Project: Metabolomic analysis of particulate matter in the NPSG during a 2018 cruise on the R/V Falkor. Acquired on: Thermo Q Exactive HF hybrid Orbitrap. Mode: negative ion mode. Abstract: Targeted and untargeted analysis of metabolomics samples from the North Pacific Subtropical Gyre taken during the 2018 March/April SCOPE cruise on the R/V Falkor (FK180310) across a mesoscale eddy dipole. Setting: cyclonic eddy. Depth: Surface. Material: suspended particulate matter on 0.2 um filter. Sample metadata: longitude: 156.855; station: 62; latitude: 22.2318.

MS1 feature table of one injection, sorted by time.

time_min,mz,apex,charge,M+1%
2.42,158.008,1.6e5,-,-
2.42,117.055,1.5e5,-,-
2.44,336.328,1.5e5,-,-
2.44,185.118,1.3e5,-,-
2.45,121.028,3.9e5,-,-
2.45,389.183,1.3e5,-,-
2.45,359.172,1.2e5,-,-
2.47,215.165,1.4e5,-,-
2.48,319.140,1.4e5,-,-
2.48,277.166,1.3e5,-,-
2.48,299.114,1.1e5,-,-
2.50,373.187,2.0e5,-,-
2.50,260.123,9.9e4,-,-
2.53,65.997,2.0e5,-,-
2.54,154.947,3.9e5,-,-
2.54,172.976,1.3e5,-,-
2.54,199.134,1.2e5,-,-
2.54,255.124,1.0e5,-,-
2.54,137.035,8.6e4,-,-
2.56,60.870,5.0e5,-,-
2.56,139.075,9.6e4,-,-
2.59,301.130,1.8e5,-,-
2.59,299.150,1.8e5,-,-
2.59,313.130,1.2e5,-,-
2.59,243.160,1.0e5,-,-
2.60,203.056,1.4e5,-,-
2.62,156.943,1.0e5,-,-
2.62,148.961,9.6e4,-,-
2.62,449.241,9.1e4,-,-
2.63,189.113,1.3e5,-,-
2.63,117.928,1.1e5,-,-
2.65,231.124,1.3e5,-,-
2.65,125.899,1.1e5,-,-
2.65,122.967,1.0e5,-,-
2.66,171.067,3.8e5,-,-
2.66,131.035,3.6e5,-,-
2.66,130.040,3.3e5,-,-
2.66,61.027,2.6e5,-,-
2.66,153.091,1.1e5,-,-
2.68,99.044,4.1e5,-,-
2.68,60.974,2.0e5,-,-
2.68,78.918,1.2e5,-,-
2.68,393.213,1.1e5,-,-
2.69,92.024,6.3e5,-,-
2.69,82.040,5.4e5,-,-
2.69,65.013,5.1e5,-,-
2.69,120.056,4.4e5,-,-
2.69,96.959,4.3e5,-,-
2.69,136.051,4.0e5,-,-
2.69,121.051,3.9e5,-,-
2.69,163.062,3.6e5,-,-
2.69,68.013,3.3e5,-,-
2.69,133.051,2.9e5,-,-
2.69,95.024,2.5e5,-,-
2.69,147.066,2.1e5,-,-
2.69,125.035,2.1e5,-,-
2.69,111.055,1.8e5,-,-
2.69,111.019,1.7e5,-,-
2.69,100.039,1.2e5,-,-
2.71,96.008,1.0e5,-,-
2.73,331.140,1.9e5,-,-
2.73,99.019,1.8e5,-,-
2.73,283.119,1.2e5,-,-
2.73,125.060,9.6e4,-,-
2.74,365.182,1.0e5,-,-
2.74,186.113,9.4e4,-,-
2.74,317.125,8.8e4,-,-
2.77,389.182,1.7e5,-,-
2.77,239.140,1.6e5,-,-
2.77,311.169,1.5e5,-,-
2.77,260.122,1.3e5,-,-
2.79,61.009,2.0e5,-,-
2.80,449.240,1.0e5,-,-
2.82,156.942,8.4e4,-,-
2.83,261.135,1.2e5,-,-
2.89,60.870,5.2e5,-,-
2.91,361.187,1.3e5,-,-
2.94,285.135,1.6e5,-,-
2.95,92.024,7.1e5,-,-
2.95,68.013,6.7e5,-,-
2.95,120.056,5.7e5,-,-
2.95,82.029,5.4e5,-,-
2.95,148.051,5.2e5,-,-
2.95,122.035,5.1e5,-,-
2.95,150.066,4.8e5,-,-
2.95,131.035,4.8e5,-,-
2.95,134.035,4.8e5,-,-
2.95,136.051,4.5e5,-,-
2.95,171.067,4.4e5,-,-
2.95,121.051,4.2e5,-,-
2.95,81.045,4.1e5,-,-
2.95,105.045,4.0e5,-,-
2.95,157.051,4.0e5,-,-
2.95,110.035,3.6e5,-,-
2.95,163.062,3.5e5,-,-
2.95,130.040,3.4e5,-,-
2.95,147.067,3.2e5,-,-
2.95,118.040,3.2e5,-,-
2.95,124.051,3.1e5,-,-
2.95,99.019,3.1e5,-,-
2.95,144.056,2.9e5,-,-
2.95,93.008,2.6e5,-,-
2.95,161.045,2.2e5,-,-
2.95,90.009,2.2e5,-,-
2.95,74.024,1.8e5,-,-
2.95,146.071,1.7e5,-,-
2.95,299.114,1.6e5,-,-
2.97,199.134,1.6e5,-,-
2.98,114.935,6.9e5,-,-
2.98,60.974,1.7e5,-,-
3.00,61.017,4.8e5,-,-
3.00,200.173,1.6e5,-,-
3.00,562.875,1.4e5,-,-
3.00,287.150,1.0e5,-,-
3.01,203.056,1.7e5,-,-
3.01,169.086,1.4e5,-,-
3.01,133.984,9.3e4,-,-
3.05,60.016,1.3e5,-,-
3.06,196.910,3.8e5,-,-
3.06,93.045,1.1e5,-,-
3.06,357.192,9.8e4,-,-
3.06,113.023,8.7e4,-,-
3.08,133.991,1.3e5,-,-
3.08,96.969,8.6e4,-,-
3.09,61.027,2.7e5,-,-
3.09,126.904,1.9e5,-,-
3.09,78.918,1.3e5,-,-
3.09,247.082,1.2e5,-,-
3.11,260.122,1.3e5,-,-
3.11,146.071,1.1e5,-,-
3.12,95.024,2.3e5,-,-
3.12,137.035,2.3e5,-,-
3.12,186.078,1.9e5,-,-
3.12,198.923,1.4e5,-,-
3.12,198.078,9.8e4,-,-
3.14,85.028,3.7e5,-,-
3.14,227.421,2.2e5,-,-
3.14,189.113,1.7e5,-,-
3.14,60.980,1.6e5,-,-
3.14,127.075,1.6e5,-,-
3.14,72.008,1.2e5,-,-
3.15,60.870,5.9e5,-,-
3.15,278.133,1.9e5,-,-
3.17,157.015,2.0e5,-,-
3.17,405.213,1.7e5,-,-
3.17,111.019,1.6e5,-,-
3.17,185.118,1.3e5,-,-
3.17,137.940,1.1e5,-,-
3.17,243.160,9.6e4,-,-
3.18,257.939,4.7e5,-,-
3.18,60.957,2.8e5,-,-
3.18,389.182,2.0e5,-,-
3.18,227.202,1.5e5,-,-
3.18,259.155,1.1e5,-,-
3.18,139.076,1.0e5,-,-
3.20,111.055,2.3e5,-,-
3.20,393.214,1.6e5,-,-
3.20,60.974,1.4e5,-,-
3.20,96.056,1.1e5,-,-
3.21,68.013,5.2e5,-,-
3.21,92.024,5.2e5,-,-
3.21,82.040,4.6e5,-,-
3.21,122.035,2.9e5,-,-
3.21,133.051,2.2e5,-,-
3.21,96.008,1.8e5,-,-
3.21,60.974,1.8e5,-,-
3.21,169.069,1.7e5,-,-
3.21,97.040,1.4e5,-,-
3.21,150.055,1.3e5,-,-
3.21,205.108,1.1e5,-,-
3.21,185.045,9.0e4,-,-
3.23,261.098,1.8e5,-,-
3.23,329.161,1.6e5,-,-
3.23,290.133,1.5e5,-,-
3.24,138.066,1.7e5,-,-
3.24,247.082,1.3e5,-,-
3.24,387.204,1.2e5,-,-
3.26,78.918,1.3e5,-,-
3.26,125.060,9.1e4,-,-
3.27,114.935,3.5e5,-,-
3.27,293.125,1.5e5,-,-
3.29,235.082,1.9e5,-,-
3.29,334.159,9.8e4,-,-
3.30,61.027,2.1e5,-,-
3.30,241.144,1.1e5,-,-
3.32,100.039,2.1e5,-,-
3.32,259.083,9.1e4,-,-
3.33,61.001,7.0e5,-,-
3.33,153.091,1.1e5,-,-
3.35,471.943,1.6e5,-,-
3.35,128.941,1.2e5,-,-
3.35,166.050,1.2e5,-,-
3.35,365.182,1.1e5,-,-
3.36,349.187,1.6e5,-,-
3.38,194.076,2.4e5,-,-
3.38,285.135,1.6e5,-,-
3.38,172.976,1.1e5,-,-
3.39,249.098,2.2e5,-,-
3.39,72.008,1.2e5,-,-
3.41,135.970,7.1e5,-,-
